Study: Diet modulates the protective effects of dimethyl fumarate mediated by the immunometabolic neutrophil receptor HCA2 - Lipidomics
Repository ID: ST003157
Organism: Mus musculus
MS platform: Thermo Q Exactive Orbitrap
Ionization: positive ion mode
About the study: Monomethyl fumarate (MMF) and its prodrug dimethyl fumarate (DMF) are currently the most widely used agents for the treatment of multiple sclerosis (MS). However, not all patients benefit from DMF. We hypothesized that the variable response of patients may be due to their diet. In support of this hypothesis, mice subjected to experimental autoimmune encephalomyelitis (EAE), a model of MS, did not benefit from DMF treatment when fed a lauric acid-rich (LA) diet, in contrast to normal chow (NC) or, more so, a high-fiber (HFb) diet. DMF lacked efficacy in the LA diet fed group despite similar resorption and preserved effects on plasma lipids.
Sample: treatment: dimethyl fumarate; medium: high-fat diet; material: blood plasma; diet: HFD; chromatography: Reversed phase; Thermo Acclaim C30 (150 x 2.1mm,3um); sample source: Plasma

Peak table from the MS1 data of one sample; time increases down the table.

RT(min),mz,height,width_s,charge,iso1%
8.07,836.534,6.3e5,13,-,-
8.13,801.583,1.1e6,20,1,49
8.19,1493.882,6.4e6,12,1,80
8.19,1498.836,5.9e6,12,1,93
8.19,816.549,5.4e6,16,1,49
8.19,839.552,4.9e6,16,1,54
8.19,791.604,3.0e6,12,-,-
8.19,882.598,2.7e6,16,1,57
8.19,822.526,1.9e6,12,-,-
8.19,884.534,1.6e6,12,-,-
8.19,905.512,8.1e5,12,-,-
8.19,862.547,5.8e5,28,-,-
8.19,829.678,5.1e5,12,-,-
8.23,766.534,1.1e7,12,1,50
8.23,1512.097,9.7e6,9,1,77
8.23,846.521,8.9e6,12,1,50
8.23,740.558,6.4e6,16,1,52
8.23,816.588,4.9e6,16,1,59
8.23,794.511,3.4e6,12,-,-
8.23,826.593,1.9e6,32,-,-
8.23,714.542,1.4e6,12,-,-
8.23,892.625,8.3e5,26,2,91
8.23,1649.050,7.8e5,12,1,96
8.28,827.599,6.1e6,12,-,-
8.28,1561.096,3.3e6,16,-,-
8.28,649.516,3.0e6,16,1,53
8.28,750.564,1.4e6,9,-,-
8.28,1524.093,1.3e6,16,-,-
8.33,1610.110,7.7e6,13,1,82
8.33,896.534,6.9e6,13,1,48
8.33,1550.109,4.6e6,16,1,105
8.33,741.528,1.3e6,26,-,-
8.39,806.670,8.6e6,14,1,50
8.39,766.573,5.1e6,20,1,40
8.39,1459.121,3.9e6,14,1,129
8.39,1220.338,3.0e6,13,1,66
8.39,1623.113,2.9e6,17,2,164
8.39,1574.113,2.4e6,17,1,73
8.39,1703.097,2.0e6,26,-,-
8.39,2025.395,2.0e6,14,1,143
8.39,1652.081,1.8e6,30,-,-
8.39,1571.105,1.8e6,14,2,214
8.39,1609.107,1.7e6,29,-,-
8.39,1581.119,1.1e6,20,-,-
8.39,1622.110,1.1e6,24,-,-
8.45,1986.896,9.6e6,14,1,45
8.45,2037.894,8.6e6,14,1,69
8.45,2440.672,7.9e6,17,1,90
8.45,2038.394,7.7e6,14,1,77
8.45,1987.396,7.7e6,14,1,35
8.45,1572.624,7.6e6,14,-,-
8.45,1634.613,6.2e6,14,1,69
8.45,1576.128,5.9e6,17,1,78
8.45,685.562,5.1e6,14,-,-
8.45,1582.613,4.4e6,14,2,155
8.45,1935.896,4.4e6,14,-,-
8.45,1584.621,3.9e6,14,-,-
8.45,1428.121,3.9e6,17,1,86
8.45,1624.625,3.4e6,14,-,-
8.45,1128.832,3.4e6,14,-,-
8.45,1179.833,3.3e6,14,2,165
8.45,2020.392,3.2e6,11,-,-
8.45,1169.345,2.8e6,14,-,-
8.45,790.576,2.7e6,23,1,78
8.45,1231.332,2.6e6,14,2,196
8.45,779.603,2.5e6,14,-,-
8.45,2036.885,2.4e6,14,-,-
8.45,716.554,2.3e6,20,-,-
8.45,1481.108,2.2e6,23,-,-
8.45,1974.400,2.1e6,20,-,-
8.45,1220.837,2.0e6,17,2,97
8.45,1625.125,1.9e6,14,-,-
8.45,1618.132,1.6e6,14,-,-
8.45,1169.844,1.4e6,14,-,-
8.45,666.482,1.2e6,20,-,-
8.45,818.056,1.1e6,14,-,-
8.45,1507.116,9.3e5,20,-,-
8.45,1528.111,9.2e5,23,-,-
8.51,1535.153,9.6e6,17,1,106
8.51,776.577,8.2e6,17,1,49
8.51,1999.897,4.3e6,11,1,34
8.51,1596.126,4.1e6,17,2,137
8.51,1648.124,3.4e6,14,1,41
8.51,844.519,3.3e6,20,1,40
8.51,2000.400,2.5e6,17,-,-
8.51,2050.896,2.1e6,17,-,-
8.51,1998.902,2.1e6,14,-,-
8.51,1648.623,2.0e6,17,-,-
8.51,2403.673,2.0e6,24,-,-
8.51,1233.340,1.3e6,20,-,-
8.51,1219.330,1.2e6,23,-,-
8.57,1664.158,1.0e7,13,1,93
8.57,1557.130,4.4e6,13,1,100
8.57,815.550,4.4e6,13,-,-
8.57,1604.081,1.8e6,29,1,138
8.57,1244.339,1.6e6,20,2,165
8.62,728.518,3.0e6,13,-,-
8.62,1630.105,2.7e6,13,1,69
8.67,841.568,5.5e6,13,-,-
8.67,796.581,4.2e6,13,-,-
8.67,826.594,2.6e6,13,-,-
8.67,802.593,1.6e6,13,-,-
8.73,1586.610,9.6e6,16,-,-
8.73,1195.832,8.9e6,10,-,-
8.73,1606.102,6.0e6,20,-,-
8.73,1608.111,4.2e6,20,-,-
8.73,2380.673,3.3e6,31,-,-
8.73,1486.138,3.1e6,23,-,-
8.73,1656.113,2.7e6,10,-,-
8.73,872.537,2.6e6,20,-,-
8.79,2370.182,8.7e6,14,1,94
8.79,623.504,5.9e6,17,1,57
8.79,2356.680,5.4e6,14,2,214
8.79,1965.895,4.7e6,14,2,304
8.79,1976.895,4.1e6,20,-,-
8.79,2354.689,2.6e6,10,-,-
8.79,2365.678,1.9e6,20,-,-
8.84,2361.697,4.8e6,17,-,-
8.84,787.579,4.1e6,14,-,-
8.84,391.277,3.3e6,14,-,-
8.84,391.026,3.3e6,14,-,-
8.84,1184.340,3.0e6,14,-,-
8.84,575.502,2.7e6,30,-,-
8.84,2761.459,1.8e6,14,-,-
8.90,2383.190,8.5e6,10,-,-
8.90,1979.907,8.2e6,14,1,114
8.90,1980.409,7.7e6,10,2,122
8.90,2306.681,4.0e6,20,1,76
8.90,2381.180,3.7e6,14,2,213
8.90,2331.679,2.1e6,31,1,160
8.96,1992.914,6.1e6,17,-,-
9.01,1501.112,6.3e6,17,1,31
9.01,2333.185,4.6e6,24,1,132
9.06,705.588,9.4e6,14,1,44
9.06,1908.413,9.3e6,10,1,39
9.06,1491.119,2.2e6,14,-,-
9.06,2319.684,2.1e6,24,-,-
9.12,1527.114,7.6e6,24,2,158
9.12,758.456,6.8e6,17,-,-
9.12,379.027,6.8e6,14,-,-
9.12,379.278,5.6e6,14,-,-
9.12,1914.375,5.2e6,14,-,-
9.12,1929.388,4.6e6,14,2,326
9.12,1148.334,4.1e6,17,2,107
9.12,260.501,9.5e5,20,-,-
9.18,1540.622,1.0e7,14,1,65
9.18,1159.332,9.6e6,14,2,140
9.18,2321.179,6.4e6,24,2,227
9.18,1563.622,6.0e6,18,-,-
9.18,2301.695,6.0e6,17,-,-
9.18,2312.184,5.8e6,17,-,-
9.18,1922.879,5.5e6,14,-,-
9.18,1935.889,5.4e6,11,-,-
9.18,796.522,4.2e6,21,-,-
9.18,1580.603,3.3e6,21,-,-
9.18,1941.901,3.2e6,27,2,170
9.18,885.614,1.8e6,14,-,-
9.18,2329.676,1.5e6,38,-,-
9.25,1172.339,8.7e6,15,-,-
9.25,2334.690,7.9e6,21,1,193
9.25,2349.703,7.2e6,24,1,62
9.25,1969.418,7.0e6,14,-,-
9.25,2349.201,7.0e6,21,-,-
9.25,1173.845,6.6e6,21,-,-
9.25,1576.624,4.8e6,14,2,196
9.25,1174.348,4.6e6,24,-,-
9.25,1161.350,3.8e6,21,-,-
9.25,1590.645,3.8e6,14,1,58
9.25,2313.683,3.3e6,17,-,-
9.25,2325.192,3.1e6,31,1,105
9.25,1184.338,1.3e6,14,2,165
9.30,1957.418,9.7e6,24,1,41
9.30,1185.343,6.7e6,14,2,126
9.30,1609.119,3.4e6,14,-,-
9.30,1967.906,3.2e6,14,1,179
9.30,1959.893,2.8e6,14,1,87
9.30,822.540,2.4e6,14,-,-
9.30,857.587,2.3e6,14,-,-
9.30,1973.403,1.8e6,14,-,-
9.30,1210.861,1.5e6,14,-,-
9.30,1603.638,1.5e6,14,-,-
9.36,816.589,5.1e6,14,1,43
9.36,860.616,5.0e6,17,-,-
9.36,781.617,3.9e6,14,-,-
9.36,651.532,3.7e6,20,-,-
9.36,846.597,2.8e6,13,-,-
9.36,1602.144,2.8e6,14,1,69
9.42,842.625,7.4e6,10,-,-
9.42,1574.107,5.0e6,13,1,73
9.47,1535.175,7.6e6,14,1,129
9.47,1639.149,7.0e6,14,-,-
9.47,1559.172,6.1e6,10,-,-
9.47,1614.145,5.5e6,24,1,110
9.53,1505.212,1.0e7,11,-,-
9.53,1604.159,1.0e7,30,1,102
9.53,575.503,7.2e6,14,1,38
9.53,1662.152,4.0e6,18,-,-
9.59,1717.118,5.8e6,14,1,88
9.59,1699.155,5.7e6,14,1,31
9.59,1555.150,5.7e6,21,-,-
9.59,751.602,4.5e6,14,-,-
9.59,1646.117,4.3e6,18,-,-
9.59,2584.705,3.2e6,11,-,-
9.59,341.304,3.1e6,14,-,-
9.59,2581.691,3.1e6,11,-,-
9.59,2139.412,1.6e6,14,-,-
9.65,1796.096,4.7e6,14,1,105
9.65,1626.182,3.6e6,20,-,-
9.65,1630.096,2.5e6,24,-,-
9.65,1530.144,2.5e6,14,1,74
9.65,2558.694,1.7e6,14,-,-
9.65,784.646,1.4e6,20,-,-
9.71,1721.156,9.4e6,14,1,99
9.71,1600.167,8.4e6,21,1,98
9.71,1519.179,5.9e6,14,1,85
9.71,601.518,4.6e6,14,1,51
9.71,1693.116,1.9e6,20,-,-
9.77,1606.174,1.0e7,16,1,63
9.77,1580.161,9.2e6,20,1,101
9.77,692.559,5.1e6,16,1,45
9.77,1664.151,3.7e6,20,1,101
9.77,1556.162,3.4e6,30,-,-
9.77,1683.142,3.4e6,20,1,78
9.77,1743.138,1.8e6,9,1,92
9.77,743.608,1.3e6,16,-,-
9.77,931.526,1.2e6,16,-,-
9.82,1630.180,7.3e6,13,1,102
9.82,788.557,5.6e6,19,1,48
9.82,1628.166,3.7e6,27,-,-
9.82,774.544,2.9e6,13,-,-
9.82,1652.158,2.7e6,9,1,93
9.82,1659.138,1.9e6,23,1,95
9.82,716.558,1.5e6,27,-,-
9.82,1681.127,9.3e5,23,1,144
9.87,880.591,8.9e6,16,1,56
9.87,886.554,4.1e6,16,-,-
9.87,863.563,3.8e6,16,1,44
9.87,885.546,2.9e6,16,-,-
9.87,874.556,2.0e6,35,-,-
9.87,796.509,2.0e6,12,-,-
9.87,814.572,1.7e6,16,1,43
9.87,898.553,1.6e6,23,1,41
9.87,897.606,1.5e6,13,-,-
9.87,843.583,9.1e5,19,-,-
9.87,825.611,9.0e5,13,-,-
9.93,812.545,2.6e6,13,1,48
9.93,1447.031,2.2e6,13,-,-
9.93,844.621,2.2e6,16,1,63
9.97,625.519,9.6e6,17,1,44
9.97,780.553,8.6e6,29,1,48
9.97,570.547,7.8e6,13,1,36
9.97,701.409,4.5e6,10,-,-
9.97,804.553,3.4e6,33,1,61
9.97,1469.012,2.9e6,13,-,-
9.97,1471.020,2.9e6,13,1,75
9.97,1497.042,1.7e6,13,-,-
9.97,848.535,8.2e5,16,-,-
10.03,1458.015,2.6e6,13,1,133
10.03,687.496,1.6e6,14,-,-
10.03,609.524,1.4e6,20,-,-
10.03,828.549,6.7e5,27,-,-
10.08,718.575,8.7e6,35,1,44
10.08,764.558,5.1e6,18,1,44
10.08,886.632,4.2e6,16,1,62
10.08,651.535,3.7e6,20,1,60
10.08,1536.180,3.7e6,24,1,99
10.08,682.539,1.9e6,14,-,-
10.08,1436.037,1.6e6,11,-,-
10.08,859.563,1.0e6,14,-,-
10.15,792.554,8.3e6,18,1,52
10.15,1566.189,6.7e6,14,1,101
10.15,1540.173,5.8e6,14,1,88
10.15,1562.193,4.9e6,14,1,126
10.15,1552.170,4.6e6,14,1,110
10.15,1601.169,3.8e6,11,-,-
10.15,862.556,3.4e6,18,-,-
10.15,1576.164,2.9e6,17,1,95
10.15,1558.171,2.3e6,10,-,-
10.15,1534.119,2.2e6,18,1,87
10.15,1561.142,1.7e6,14,-,-
10.15,884.574,1.6e6,14,-,-
10.15,768.650,1.3e6,14,-,-
10.15,1595.658,9.8e5,16,-,-
10.15,773.663,8.9e5,14,-,-
10.20,1578.184,9.7e6,27,1,98
10.20,1582.183,7.4e6,17,1,98
10.20,900.570,3.6e6,17,1,60
10.20,1610.198,1.6e6,14,-,-
10.20,1216.376,1.1e6,20,1,90
10.20,740.558,1.0e6,24,-,-
10.20,875.558,8.9e5,30,-,-
10.26,1626.177,2.3e6,20,-,-
10.26,845.587,2.0e6,28,-,-
10.31,924.570,8.9e6,14,-,-
10.31,1618.174,7.8e6,21,1,87
10.31,750.544,6.2e6,17,1,53
10.31,1602.178,6.2e6,20,1,96
10.31,1666.174,4.8e6,24,-,-
10.31,1640.162,3.5e6,18,1,136
10.31,1632.205,2.2e6,17,-,-
10.31,1624.155,1.9e6,20,1,115
10.31,1654.177,1.7e6,14,-,-
10.31,1674.151,1.2e6,16,-,-
10.31,1229.380,1.0e6,20,2,77
10.36,833.654,8.4e6,17,-,-
10.36,862.628,6.2e6,25,1,48
10.36,1565.203,5.9e6,14,-,-
10.36,1587.180,3.9e6,14,-,-
10.36,1224.368,3.9e6,10,-,-
10.36,906.606,2.4e6,14,-,-
10.36,1629.667,2.4e6,10,-,-
10.36,603.535,2.2e6,14,-,-
10.36,1581.198,1.3e6,17,-,-
10.36,1608.664,1.1e6,20,-,-
10.36,1624.660,1.0e6,17,2,220
10.42,1661.151,2.9e6,22,-,-
10.49,1616.159,9.7e6,18,1,103
10.49,843.583,9.3e6,15,1,48
10.49,1504.167,6.2e6,19,1,98
10.49,1567.144,4.9e6,11,-,-
10.49,850.553,4.6e6,27,1,44
10.49,1554.178,4.3e6,19,1,74
10.49,1530.176,4.1e6,15,-,-
10.49,1579.654,3.8e6,19,1,70
10.49,1528.164,3.4e6,21,-,-
10.49,1568.658,3.0e6,17,-,-
10.49,1608.116,2.9e6,15,1,93
10.49,1200.370,2.7e6,17,-,-
10.49,1560.129,2.7e6,35,-,-
10.49,826.556,2.3e6,11,-,-
10.49,1584.646,1.3e6,35,-,-
10.49,1637.150,1.0e6,38,-,-
10.55,1586.133,9.3e6,15,-,-
10.55,1583.183,6.4e6,24,-,-
10.55,641.514,4.5e6,11,-,-
10.55,1428.854,4.4e6,13,1,45
10.55,1959.442,4.3e6,15,-,-
10.55,1947.944,4.2e6,17,1,69
10.55,2340.233,4.0e6,11,-,-
10.55,2340.737,3.6e6,13,-,-
10.55,2370.718,1.6e6,15,-,-
10.61,1162.356,9.5e6,11,-,-
10.61,2280.741,9.0e6,13,-,-
10.61,2327.735,5.3e6,13,1,130
10.61,1948.448,4.9e6,13,-,-
10.61,2328.234,3.5e6,13,2,195
10.61,1558.184,3.4e6,13,-,-
10.61,848.618,3.0e6,33,-,-
10.61,771.572,1.9e6,13,-,-
10.61,1578.647,1.1e6,31,-,-
10.67,1935.942,8.1e6,10,-,-
10.67,1556.158,7.0e6,10,-,-
10.67,1936.444,6.4e6,13,1,41
10.67,1556.659,6.2e6,10,-,-
10.67,2316.737,5.6e6,13,1,46
10.71,1480.887,5.3e6,11,1,65
10.78,2406.781,9.1e6,13,-,-
10.78,2013.489,6.9e6,11,1,78
10.78,810.477,6.8e6,16,-,-
10.78,2000.981,6.3e6,13,-,-
10.78,2001.482,6.3e6,13,-,-
10.78,2013.991,5.7e6,13,-,-
10.78,2418.277,5.7e6,13,-,-
10.78,2429.266,5.6e6,20,2,424
10.78,2417.783,5.2e6,13,1,135
10.78,2405.276,4.8e6,11,2,213
10.78,810.747,4.7e6,16,-,-
10.78,2426.754,3.0e6,20,1,212
10.78,2422.761,1.5e6,16,-,-
10.84,2836.590,8.4e6,9,-,-
10.84,2440.771,8.0e6,16,2,159
10.84,792.558,6.8e6,13,1,51
10.84,757.625,6.2e6,16,1,61
10.84,1602.145,6.1e6,13,1,80
10.84,2846.573,5.5e6,12,1,106
10.84,2835.080,4.7e6,12,1,159
10.84,1604.198,4.6e6,16,-,-
10.84,603.535,3.6e6,16,1,50
10.84,2044.967,3.0e6,12,1,66
10.84,1648.657,2.9e6,9,-,-
10.84,405.042,2.9e6,12,-,-
10.84,1612.149,2.5e6,38,1,97
10.89,2455.782,4.9e6,12,-,-
10.89,1630.213,4.2e6,16,-,-
10.89,2450.767,4.1e6,12,-,-
10.89,2857.064,2.1e6,12,2,182
10.89,2810.582,1.9e6,20,-,-
10.89,2445.285,1.5e6,12,-,-
10.89,2457.781,1.5e6,12,-,-
10.89,272.638,1.4e6,12,-,-
10.94,2035.978,9.3e6,20,2,176
10.94,2046.973,7.9e6,12,-,-
10.94,1226.387,6.1e6,16,2,154
10.94,2427.264,4.1e6,20,2,157
10.94,272.527,1.9e6,12,-,-
10.94,272.583,1.6e6,12,-,-
10.98,750.541,7.5e6,12,-,-
10.98,796.618,5.1e6,25,1,48
10.98,1630.676,3.3e6,20,-,-
11.04,1607.182,1.0e7,15,2,102
